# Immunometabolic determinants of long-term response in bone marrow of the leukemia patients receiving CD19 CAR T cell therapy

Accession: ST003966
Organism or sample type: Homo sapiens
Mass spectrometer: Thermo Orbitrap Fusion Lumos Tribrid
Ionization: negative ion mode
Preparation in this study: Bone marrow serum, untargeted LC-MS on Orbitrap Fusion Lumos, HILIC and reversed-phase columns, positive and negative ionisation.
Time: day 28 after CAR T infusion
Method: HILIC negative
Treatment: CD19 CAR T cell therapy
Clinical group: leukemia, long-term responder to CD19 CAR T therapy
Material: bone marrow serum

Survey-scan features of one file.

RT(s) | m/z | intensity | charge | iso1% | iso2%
588 | 187.0100 | 1.4e5 | - | - | -
588 | 461.9964 | 9.6e4 | - | - | -
588 | 261.0287 | 9.1e4 | - | - | -
588 | 319.9840 | 8.2e4 | - | - | -
588 | 201.0398 | 8.0e4 | - | - | -
589 | 283.0287 | 8.4e5 | 1 | 18 | 2
589 | 336.9938 | 1.5e5 | 1 | 36 | 40
589 | 231.0362 | 9.8e4 | - | - | -
589 | 381.0022 | 6.5e5 | 1 | 25 | 8
589 | 184.0103 | 1.4e5 | - | - | -
589 | 159.0150 | 1.4e5 | - | - | -
589 | 254.9975 | 8.8e4 | - | - | -
589 | 320.9719 | 8.5e4 | 1 | 29 | 31
590 | 318.9830 | 2.4e5 | - | - | -
590 | 346.0372 | 2.4e5 | - | - | -
590 | 486.0511 | 2.1e5 | - | - | -
590 | 487.0482 | 1.9e5 | 1 | 34 | 15
590 | 460.9951 | 1.8e5 | - | - | -
590 | 425.0409 | 1.6e5 | 1 | 41 | -
590 | 397.0093 | 1.5e5 | - | - | -
590 | 301.0269 | 9.4e4 | - | - | -
590 | 400.9862 | 9.0e4 | - | - | -
590 | 462.9931 | 8.9e4 | 1 | 49 | -
591 | 374.9875 | 2.2e5 | 1 | 23 | 45
591 | 305.0208 | 1.4e5 | 1 | 19 | -
596 | 410.9544 | 1.7e5 | - | - | -
596 | 350.9330 | 1.2e5 | - | - | -
599 | 365.0319 | 1.2e5 | - | - | -
602 | 73.0297 | 5.3e5 | - | - | -
606 | 101.0244 | 2.4e5 | - | - | -
606 | 115.0400 | 1.8e5 | - | - | -
607 | 236.9713 | 1.6e5 | - | - | -
607 | 208.9210 | 1.1e5 | - | - | -
608 | 195.0448 | 7.0e5 | - | - | -
608 | 268.9421 | 4.3e5 | - | - | -
608 | 230.9802 | 1.6e5 | - | - | -
609 | 191.0198 | 4.5e5 | - | - | -
609 | 215.9601 | 9.8e4 | - | - | -
609 | 314.9787 | 1.6e5 | 1 | 13 | -
610 | 103.0401 | 3.1e5 | - | - | -
612 | 359.0149 | 2.5e5 | 1 | 21 | 15
612 | 220.9959 | 1.4e5 | - | - | -
612 | 217.0088 | 9.7e4 | - | - | -
613 | 374.9922 | 5.5e5 | 1 | 11 | -
613 | 89.0266 | 1.9e5 | 1 | 7 | -
613 | 87.0087 | 1.7e5 | - | - | -
613 | 174.9925 | 9.8e4 | - | - | -
614 | 233.9785 | 1.6e5 | - | - | -
614 | 456.9957 | 1.4e5 | - | - | -
614 | 390.9648 | 2.5e5 | 1 | 12 | -
617 | 103.0400 | 3.1e5 | - | - | -
618 | 121.0295 | 2.3e5 | - | - | -
620 | 87.0088 | 1.7e5 | - | - | -
622 | 129.0557 | 2.3e5 | - | - | -
622 | 89.0260 | 2.3e5 | - | - | -
622 | 96.9696 | 2.2e5 | - | - | -
622 | 121.0295 | 2.2e5 | - | - | -
622 | 89.0268 | 1.7e5 | - | - | -
622 | 112.9884 | 1.4e5 | - | - | -
623 | 119.0349 | 2.1e5 | - | - | -
624 | 96.9696 | 2.3e5 | - | - | -
627 | 119.0349 | 2.0e5 | - | - | -
627 | 116.0716 | 1.4e5 | - | - | -
628 | 101.0244 | 2.4e5 | - | - | -
628 | 124.0404 | 1.3e5 | - | - | -
628 | 129.0557 | 2.3e5 | - | - | -
628 | 87.0088 | 1.7e5 | - | - | -
629 | 96.9696 | 2.4e5 | - | - | -
630 | 103.0401 | 3.2e5 | - | - | -
630 | 121.0295 | 2.5e5 | - | - | -
631 | 101.0244 | 2.3e5 | - | - | -
631 | 119.0349 | 2.1e5 | - | - | -
634 | 115.0400 | 1.8e5 | - | - | -
634 | 87.0087 | 1.8e5 | - | - | -
635 | 129.0557 | 2.3e5 | - | - | -
635 | 112.9883 | 1.6e5 | - | - | -
637 | 234.9758 | 4.0e5 | - | - | -
638 | 103.0400 | 3.1e5 | - | - | -
639 | 87.0087 | 1.8e5 | - | - | -
639 | 121.0295 | 2.5e5 | - | - | -
639 | 129.0557 | 2.4e5 | - | - | -
639 | 115.0400 | 1.8e5 | 1 | 8 | -
640 | 124.0404 | 1.3e5 | - | - | -
641 | 115.0400 | 1.7e5 | 1 | 9 | -
643 | 96.9696 | 2.0e5 | - | - | -
646 | 119.0349 | 2.0e5 | - | - | -
647 | 87.0087 | 1.7e5 | - | - | -
647 | 103.0403 | 2.8e5 | - | - | -
648 | 96.9696 | 1.9e5 | - | - | -
648 | 121.0295 | 2.5e5 | - | - | -
648 | 240.9696 | 1.0e5 | - | - | -
657 | 217.0088 | 9.5e4 | - | - | -
658 | 87.0087 | 1.8e5 | - | - | -
658 | 456.9958 | 1.5e5 | - | - | -
659 | 374.9924 | 5.3e5 | 1 | 12 | -
661 | 129.0557 | 2.4e5 | - | - | -
661 | 119.0349 | 2.2e5 | - | - | -
663 | 217.0125 | 9.8e4 | - | - | -
663 | 247.0136 | 8.8e4 | - | - | -
668 | 299.0062 | 6.0e5 | - | - | -
